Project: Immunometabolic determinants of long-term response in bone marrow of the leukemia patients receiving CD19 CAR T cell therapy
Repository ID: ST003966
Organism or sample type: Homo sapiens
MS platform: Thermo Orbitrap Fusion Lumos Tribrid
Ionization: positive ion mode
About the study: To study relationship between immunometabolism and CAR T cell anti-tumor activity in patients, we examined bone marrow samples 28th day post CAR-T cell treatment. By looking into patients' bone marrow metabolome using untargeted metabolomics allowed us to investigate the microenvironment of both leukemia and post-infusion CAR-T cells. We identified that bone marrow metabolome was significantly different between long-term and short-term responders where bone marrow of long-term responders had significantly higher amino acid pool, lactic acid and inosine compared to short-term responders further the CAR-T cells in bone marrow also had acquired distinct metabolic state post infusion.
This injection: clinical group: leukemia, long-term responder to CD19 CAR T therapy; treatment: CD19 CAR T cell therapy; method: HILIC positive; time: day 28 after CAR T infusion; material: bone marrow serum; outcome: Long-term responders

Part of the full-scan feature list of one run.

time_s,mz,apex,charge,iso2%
392,348.9869,2.0e5,-,-
392,265.0574,1.9e5,-,-
392,409.1265,1.9e5,-,-
392,447.1339,1.8e5,-,-
392,195.1129,1.7e5,-,-
392,243.0531,1.9e6,1,9
392,119.0685,1.7e6,1,10
392,132.0807,1.2e6,-,-
392,170.0599,1.0e6,1,-
392,249.0611,1.0e6,-,-
392,409.1871,8.6e5,1,-
392,132.0525,8.0e5,-,-
392,150.0630,7.8e5,-,-
392,130.0650,6.1e5,-,-
392,130.0858,5.7e5,-,-
392,143.0729,5.6e5,-,-
392,117.0573,3.8e5,-,-
392,308.1476,3.3e5,-,-
392,142.0651,3.0e5,-,-
392,115.0541,2.7e5,-,-
392,206.0946,2.7e5,-,-
392,307.1440,2.5e5,-,-
392,427.1448,2.1e5,-,-
392,337.1426,2.1e5,-,-
392,160.0757,1.9e5,-,-
392,175.0865,1.8e5,-,-
393,218.0925,1.7e6,1,-
393,163.0536,1.0e6,-,-
393,106.0862,9.0e5,-,-
393,145.0760,6.1e5,-,-
393,219.0764,2.6e5,-,-
393,554.9054,2.4e5,-,-
393,229.0038,1.9e5,-,-
393,431.1687,1.6e5,-,-
393,221.1116,1.6e5,-,-
393,408.1798,1.6e5,-,-
393,199.0012,9.3e5,-,-
393,202.1186,3.4e5,-,-
393,301.0615,2.2e5,-,-
393,259.0494,2.0e5,-,-
394,537.8789,2.6e5,-,-
394,157.9746,2.3e5,-,-
394,139.0502,4.0e5,-,-
395,279.0842,3.2e5,-,-
395,230.1863,2.6e5,-,-
396,168.1662,6.8e5,-,-
396,128.0706,3.0e5,-,-
396,126.0913,1.7e5,-,-
396,203.1503,9.4e5,-,-
396,192.0655,8.9e5,-,-
396,178.2875,5.2e5,-,-
396,231.0740,4.0e5,-,-
396,260.0533,1.9e5,-,-
396,133.0988,1.8e5,-,-
397,188.1393,5.5e5,-,-
397,136.0757,4.4e5,-,-
397,144.3400,4.2e5,-,-
397,94.0651,3.6e5,-,-
397,145.9781,2.9e5,-,-
397,585.2706,2.8e5,-,-
397,142.2618,2.6e5,-,-
397,313.0615,2.3e5,-,-
397,309.1787,1.6e6,-,-
397,126.1364,8.7e5,-,-
397,203.0527,6.2e5,-,-
397,253.0559,3.2e5,-,-
397,178.2903,3.1e5,-,-
397,310.2578,2.2e5,-,-
397,130.0922,1.7e5,-,-
398,102.0549,5.9e5,-,-
398,283.1629,1.9e6,1,-
398,178.0863,5.4e5,-,-
398,177.0692,2.0e5,-,-
398,82.0651,1.8e5,-,-
399,106.0862,1.2e6,-,-
399,361.2336,3.0e5,-,-
399,202.2166,2.3e5,-,-
399,189.1450,1.8e5,-,-
400,85.0284,3.7e5,-,-
400,240.1209,3.2e5,-,-
400,220.1809,2.1e5,-,-
400,302.1967,1.9e5,-,-
400,169.0667,4.3e5,-,-
401,301.1694,5.4e5,-,-
401,177.1347,4.8e5,-,-
401,199.1013,3.4e5,-,-
401,156.0421,1.8e6,1,8
401,263.1391,5.2e5,-,-
401,162.1237,2.8e5,-,-
402,126.1025,2.7e5,-,-
402,273.1212,2.0e5,-,-
402,116.1071,1.0e6,-,-
402,216.0543,2.4e5,-,-
402,247.1764,2.2e5,-,-
403,287.0457,2.2e5,-,-
403,147.0474,3.2e5,-,-
403,302.9957,3.0e5,-,-
403,130.0974,2.9e5,-,-
403,211.1442,2.2e5,-,-
404,260.1493,1.5e6,1,-
404,89.0345,1.2e6,1,-
404,245.0370,6.9e5,-,-
404,131.1179,6.4e5,-,-
404,87.0997,6.0e5,-,-
404,104.1069,5.7e5,-,-
404,86.0983,3.0e5,-,-
404,102.0913,2.6e5,-,-
404,265.1118,1.9e5,-,-
404,158.1539,1.6e5,-,-
404,164.0740,1.6e5,-,-
405,286.1076,1.2e6,1,-
405,381.1056,3.8e5,1,-
405,308.0897,2.3e5,-,-
405,240.1020,2.1e5,-,-
405,98.0712,3.8e5,-,-
405,158.0672,2.4e5,-,-
406,148.0968,5.0e5,-,-
406,152.0706,2.0e5,-,-
406,179.0048,1.9e5,-,-
406,359.1245,2.9e5,-,-
406,231.0840,2.8e5,-,-
406,180.0492,2.1e5,-,-
407,203.0526,1.0e6,1,-
407,84.0808,8.9e5,-,-
407,72.0807,8.5e5,-,-
407,223.1078,8.2e5,1,-
407,75.0553,4.9e5,-,-
407,111.0165,4.6e5,-,-
407,218.0925,4.3e5,1,-
407,233.0633,2.4e5,-,-
407,230.0700,2.0e5,-,-
407,432.2380,1.7e5,-,-
407,223.0552,1.7e5,-,-
407,79.0416,1.6e5,-,-
408,176.0658,7.8e5,-,-
408,88.0756,5.6e5,-,-
408,130.0975,5.1e5,-,-
408,122.0811,5.1e5,-,-
408,145.0759,5.0e5,-,-
408,144.1079,4.7e5,-,-
408,163.0536,4.6e5,-,-
408,112.0617,3.8e5,-,-
408,80.0494,3.2e5,-,-
408,203.0814,2.6e5,-,-
408,301.0614,2.6e5,-,-
408,248.0428,2.6e5,-,-
408,407.1384,2.2e5,-,-
408,91.0502,2.2e5,-,-
408,133.0989,2.2e5,-,-
408,113.0821,2.0e5,-,-
408,430.1618,1.9e5,-,-
408,156.1131,1.6e5,-,-
408,140.0019,1.5e6,1,-
408,74.0964,1.3e6,-,-
408,181.0285,8.6e5,-,-
408,228.0198,3.8e5,-,-
408,80.9478,2.8e5,-,-
408,162.9070,2.7e5,-,-
408,111.0553,2.2e5,-,-
408,104.9923,2.1e5,-,-
408,132.9984,1.7e5,-,-
409,98.0964,1.7e6,1,-
409,114.0913,1.5e6,1,-
409,199.0012,1.1e6,1,37
409,72.0807,1.0e6,1,-
409,144.1088,3.3e5,-,-
409,200.0230,3.0e5,-,-
409,157.9746,2.7e5,-,-
409,139.9879,2.5e5,-,-
409,99.0553,1.8e5,-,-
409,116.0819,1.7e5,-,-
409,125.1073,8.9e5,-,-
409,130.0975,7.5e5,-,-
409,118.1225,6.0e5,-,-
409,81.0447,3.8e5,-,-
409,217.1047,3.8e5,-,-
409,158.0125,2.2e5,-,-
409,554.9051,2.2e5,-,-
409,100.0869,1.9e5,-,-
409,197.1284,1.7e5,-,-
409,171.1492,1.6e5,-,-
409,167.0485,1.6e5,-,-
409,220.1333,1.6e5,-,-
410,237.0871,2.4e5,-,-
410,96.9218,1.9e5,-,-
410,225.2075,1.8e5,-,-
410,126.1364,7.1e5,-,-
410,194.8549,2.7e5,-,-
411,94.9296,1.3e6,-,-
411,114.8929,8.9e5,-,-
411,305.9910,8.8e5,-,-
411,182.8883,7.5e5,-,-
411,294.9296,7.2e5,-,-
411,403.9679,6.0e5,-,-
411,329.2089,5.3e5,-,-
411,189.0524,4.4e5,-,-
411,276.9848,4.0e5,-,-
411,243.0015,3.7e5,-,-
411,210.0119,3.6e5,-,-
411,241.9979,3.4e5,-,-
411,219.9468,3.4e5,-,-
411,332.0897,3.3e5,-,-
411,437.2065,3.0e5,-,-
411,164.9463,3.0e5,-,-
411,424.2826,2.7e5,-,-
411,139.9146,2.5e5,-,-
411,96.9261,2.2e5,-,-
412,318.9185,1.5e6,-,-
412,310.8475,1.2e6,-,-
412,178.8734,9.9e5,-,-
412,290.8839,8.2e5,-,-
412,372.8293,7.1e5,-,-
412,392.9064,6.9e5,-,-
412,317.9237,5.4e5,-,-
412,504.8038,4.6e5,-,-
412,470.8061,3.5e5,-,-
412,164.9351,2.9e5,-,-
412,373.2348,2.6e5,-,-
412,266.9261,2.5e5,-,-
412,178.9508,1.6e5,-,-
412,460.8819,4.5e5,-,-
412,406.8269,4.1e5,-,-
412,514.8720,3.9e5,-,-
412,386.8657,1.9e5,-,-
413,140.9363,1.0e6,-,-
413,318.8787,9.6e5,-,-
413,178.2905,6.0e5,-,-
413,320.8771,3.4e5,-,-
413,220.9017,3.3e5,-,-
413,116.8908,2.5e5,-,-
413,330.7882,2.1e5,-,-
413,77.9263,2.1e5,-,-
413,122.9245,1.7e5,-,-
413,264.9278,1.0e6,-,-
413,630.8220,9.8e5,-,-
413,79.9897,5.0e5,-,-
413,83.2229,4.7e5,-,-
413,728.7991,3.7e5,-,-
413,83.2244,3.3e5,-,-
413,558.8581,3.0e5,-,-
414,532.8447,1.9e6,1,-
414,434.8675,1.8e6,-,-
414,178.2870,8.4e5,-,-
414,273.1364,5.7e5,-,-
414,190.9119,3.3e5,-,-
414,312.8451,3.1e5,-,-
414,210.8728,3.1e5,-,-
414,656.8342,2.2e5,-,-
414,408.8248,2.2e5,-,-
414,462.8795,1.9e5,-,-
414,83.7225,1.9e5,-,-
414,237.8915,1.9e5,-,-
414,83.7237,1.8e5,-,-
415,610.8511,4.7e5,-,-
415,506.8012,3.6e5,-,-
415,292.8822,2.2e5,-,-
415,602.7805,2.1e5,-,-
415,486.8376,1.9e5,-,-
415,666.7606,1.8e5,-,-
415,708.8285,1.6e5,-,-
416,512.8739,1.2e6,-,-
416,232.8110,4.4e5,-,-
416,374.8271,2.6e5,-,-
416,371.9647,2.4e5,-,-
416,612.8492,2.1e5,-,-
416,233.0789,8.1e5,-,-
416,220.9414,7.8e5,-,-
416,132.0210,5.7e5,-,-
416,312.9023,5.0e5,-,-
416,224.0685,4.5e5,-,-
416,316.0947,2.6e5,-,-
416,332.0897,2.4e5,-,-
416,233.9930,2.2e5,-,-
417,186.1125,7.9e5,1,-
417,300.9465,3.8e5,-,-
417,277.1048,2.8e5,-,-
417,313.0585,2.6e5,-,-
417,237.9878,2.3e5,-,-
417,343.2242,2.0e5,-,-
417,292.8759,1.6e5,-,-
417,146.0811,4.4e5,-,-
417,94.0651,3.8e5,-,-
417,124.0869,3.6e5,-,-
417,323.9472,3.2e5,-,-
417,139.0518,2.8e5,-,-
417,120.9662,2.0e5,-,-
417,251.1367,1.8e5,-,-
417,197.1034,1.7e5,-,-
418,160.0369,2.0e6,1,-
418,140.0017,8.4e5,-,-
418,132.1019,7.3e5,1,-
418,125.1073,5.5e5,-,-
418,118.1226,3.7e5,-,-
418,196.1080,3.7e5,-,-
419,225.9702,1.6e6,1,16
419,104.1070,6.3e5,-,-
419,167.0485,2.0e5,-,-
419,307.9733,1.7e5,-,-
419,265.1769,2.5e5,-,-
420,102.0372,1.4e6,1,5
420,209.9962,8.6e5,1,9
420,104.0528,5.1e5,-,-
420,139.9145,2.0e5,-,-
420,125.1073,8.8e5,-,-
420,89.0345,6.9e5,-,-
420,194.8548,3.0e5,-,-
420,194.0222,2.0e5,-,-
420,100.0868,2.0e5,-,-
420,148.0427,1.9e5,-,-
420,258.1699,1.7e5,-,-
421,74.0964,1.2e6,-,-
421,83.0603,9.4e5,-,-
421,116.0817,3.2e5,-,-
421,377.1660,2.1e5,-,-
421,102.0549,1.9e5,-,-
422,146.0812,1.2e6,1,-
422,102.0913,2.8e5,-,-
422,195.0530,1.4e6,1,7
422,140.0016,1.4e6,-,-
422,125.1072,8.9e5,1,-
422,150.0774,7.2e5,-,-
422,160.9012,5.0e5,-,-
422,118.1225,4.5e5,-,-
422,88.0756,4.4e5,-,-
422,116.0706,2.9e5,-,-
422,125.0821,2.9e5,-,-
422,202.9693,2.1e5,-,-
422,187.1440,2.0e5,-,-
422,112.0617,2.0e5,-,-
422,167.0894,1.9e5,-,-
422,166.0861,1.7e5,-,-
423,179.0791,1.2e6,1,-
423,124.0867,6.6e5,-,-
423,104.1069,6.3e5,-,-
423,198.0695,4.8e5,1,-
423,399.2502,3.5e5,-,-
423,215.0960,1.8e5,-,-
423,111.0916,1.7e5,-,-
423,158.1537,1.6e5,-,-
423,262.1648,5.9e5,-,-
423,247.1664,4.7e5,-,-
423,97.0759,3.0e5,-,-
424,104.9922,4.9e5,-,-
424,533.2541,1.7e5,-,-
425,83.0602,9.5e5,-,-
425,116.0817,9.2e5,-,-
425,99.0551,7.1e5,-,-
425,221.9565,1.9e5,-,-
425,151.0964,4.8e5,-,-
426,205.9819,3.7e5,-,-
426,239.1487,3.0e5,-,-
426,149.0959,2.3e5,-,-
426,171.1490,1.7e5,-,-
426,125.1069,9.4e5,-,-
426,183.0050,3.8e5,-,-
427,186.9951,1.9e5,-,-
427,182.0783,9.0e5,-,-
427,198.0524,7.6e5,-,-
427,104.9920,7.0e5,-,-
427,157.9744,3.6e5,-,-
427,96.9216,3.1e5,-,-
427,180.9782,2.7e5,-,-
427,218.1492,2.3e5,-,-
427,144.9272,2.2e5,-,-
427,178.8806,1.7e5,-,-
427,197.1282,1.7e5,-,-
428,205.1204,1.3e6,-,-
428,167.0309,1.1e6,-,-
428,145.0491,5.8e5,-,-
428,130.1589,2.8e5,-,-
428,308.1076,2.1e5,-,-
429,104.1066,4.3e5,-,-
429,91.0500,4.3e5,-,-
429,162.0133,2.8e5,-,-
429,84.0806,2.4e5,-,-
429,177.9872,2.3e5,-,-
429,205.1343,2.0e5,-,-
429,217.1043,6.9e5,-,-
429,126.1361,6.3e5,-,-
429,291.2528,2.0e5,-,-
429,175.0011,1.6e5,-,-
430,118.1224,4.3e5,-,-
430,139.1228,3.6e5,-,-
430,202.2166,2.2e5,-,-
430,96.0442,1.9e5,-,-
430,228.0861,1.6e5,-,-
430,261.1305,1.6e5,-,-
430,199.0011,1.4e6,-,-
430,125.1072,9.2e5,-,-
430,200.9966,5.8e5,-,-
430,554.9044,3.6e5,-,-
430,176.1278,3.3e5,-,-
430,139.9877,3.2e5,-,-
430,194.1173,3.0e5,-,-
430,158.0122,2.3e5,-,-
430,159.9698,1.7e5,-,-
430,571.9309,1.7e5,-,-
431,106.0860,1.7e6,-,-
431,80.1308,1.4e6,-,-
431,122.0810,8.0e5,-,-
